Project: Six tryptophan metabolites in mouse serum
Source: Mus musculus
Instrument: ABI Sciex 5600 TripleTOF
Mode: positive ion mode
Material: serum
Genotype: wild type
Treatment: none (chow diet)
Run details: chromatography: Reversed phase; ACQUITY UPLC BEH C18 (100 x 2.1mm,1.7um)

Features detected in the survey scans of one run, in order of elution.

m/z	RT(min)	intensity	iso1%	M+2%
805.6125	15.54	1.8e3	-	-
401.2887	15.54	1.8e3	-	-
874.5850	15.54	1.6e3	-	-
476.3137	15.54	1.6e3	-	-
441.2830	15.54	1.5e3	-	-
794.0330	15.54	1.5e3	-	-
573.3894	15.54	1.5e3	-	-
581.9020	15.54	1.5e3	68	-
430.7468	15.54	1.3e3	80	-
903.5369	15.54	1.2e3	88	-
446.3721	15.54	1.2e3	-	-
489.3196	15.54	1.2e3	-	-
634.4117	15.54	1.1e3	-	-
568.3376	15.54	1.1e3	-	-
690.9692	15.54	1.0e3	-	-
419.7415	15.54	1.0e3	-	-
417.7403	15.54	1.0e3	-	-
634.4793	15.54	1.0e3	-	-
865.5587	15.54	9.8e2	-	-
511.3319	15.54	9.7e2	-	-
815.5410	15.54	9.5e2	88	-
875.5742	15.54	9.4e2	-	-
834.5787	15.54	8.7e2	-	-
869.5296	15.54	8.4e2	-	-
124.0861	15.54	6.9e2	-	-
584.9122	15.54	6.1e2	-	-
822.5516	15.58	2.5e3	76	-
821.5256	15.58	1.5e3	-	-
701.9541	15.58	1.3e3	-	-
562.3981	15.58	1.0e3	-	-
810.5792	15.58	9.9e2	-	-
68.0115	15.58	8.1e2	-	-
890.7607	15.58	7.8e2	-	-
630.4104	15.58	5.5e2	-	-
676.9610	15.63	2.0e3	-	-
432.2454	15.63	1.0e3	-	-
799.5648	15.63	8.0e2	-	-
729.5803	15.63	7.5e2	-	-
350.2935	15.63	7.0e2	-	-
385.2917	15.67	1.6e3	-	-
657.4273	15.67	1.4e3	-	-
469.3635	15.67	1.3e3	-	-
509.2784	15.67	8.1e2	-	-
560.3923	15.67	4.0e2	-	-
429.3195	15.71	2.3e3	-	-
309.1312	15.71	9.7e2	-	-
718.5889	15.71	8.6e2	-	-
562.3683	15.76	8.5e2	-	-
571.2868	15.89	2.1e3	-	-
680.4344	15.89	1.9e3	-	-
310.1624	15.89	1.3e3	-	-
834.5811	15.89	1.3e3	-	-
707.5921	15.93	2.3e3	-	-
353.2992	15.93	2.3e3	-	-
658.4394	15.93	2.2e3	-	-
750.5076	15.93	1.8e3	-	-
774.4950	15.93	1.6e3	-	-
794.5664	15.97	2.6e3	-	-
730.4748	15.97	2.5e3	37	-
570.2801	15.97	2.4e3	-	-
817.5597	15.97	2.1e3	-	-
727.5724	15.97	2.1e3	57	-
445.3661	15.97	1.9e3	-	-
654.9483	15.97	1.6e3	86	-
319.1604	15.97	1.5e3	-	-
678.4333	15.97	1.3e3	-	-
915.9671	15.97	1.1e3	-	-
470.3680	15.97	1.0e3	-	-
717.5886	16.02	2.0e3	-	-
635.4122	16.02	1.6e3	-	-
853.6367	16.02	1.3e3	-	-
632.9348	16.02	1.3e3	-	-
838.5561	16.02	7.2e2	-	-
488.2996	16.02	6.4e2	-	-
809.5197	16.02	5.2e2	-	-
546.2815	16.06	2.2e3	-	-
712.5416	16.06	2.1e3	-	-
805.0084	16.06	8.1e2	-	-
811.6010	16.06	8.0e2	-	-
740.5124	16.06	7.7e2	-	-
827.5378	16.10	2.0e3	-	-
383.3330	16.10	1.8e3	-	-
804.0180	16.10	9.5e2	-	-
353.8006	16.10	8.5e2	-	-
394.2570	16.10	6.8e2	-	-
694.4318	16.10	6.6e2	-	-
350.2926	16.10	6.1e2	-	-
617.4024	16.10	5.8e2	-	-
772.5418	16.15	1.2e3	-	-
297.2783	16.15	1.1e3	-	-
427.3237	16.15	8.0e2	-	-
795.5171	16.15	7.1e2	-	-
799.5673	16.15	6.4e2	-	-
431.7473	16.19	1.9e3	-	-
337.2789	16.19	1.5e3	-	-
311.2939	16.19	1.4e3	-	-
708.4615	16.19	1.0e3	-	-
890.5751	16.19	9.2e2	-	-
873.6707	16.19	8.9e2	-	-
613.4013	16.19	8.8e2	-	-
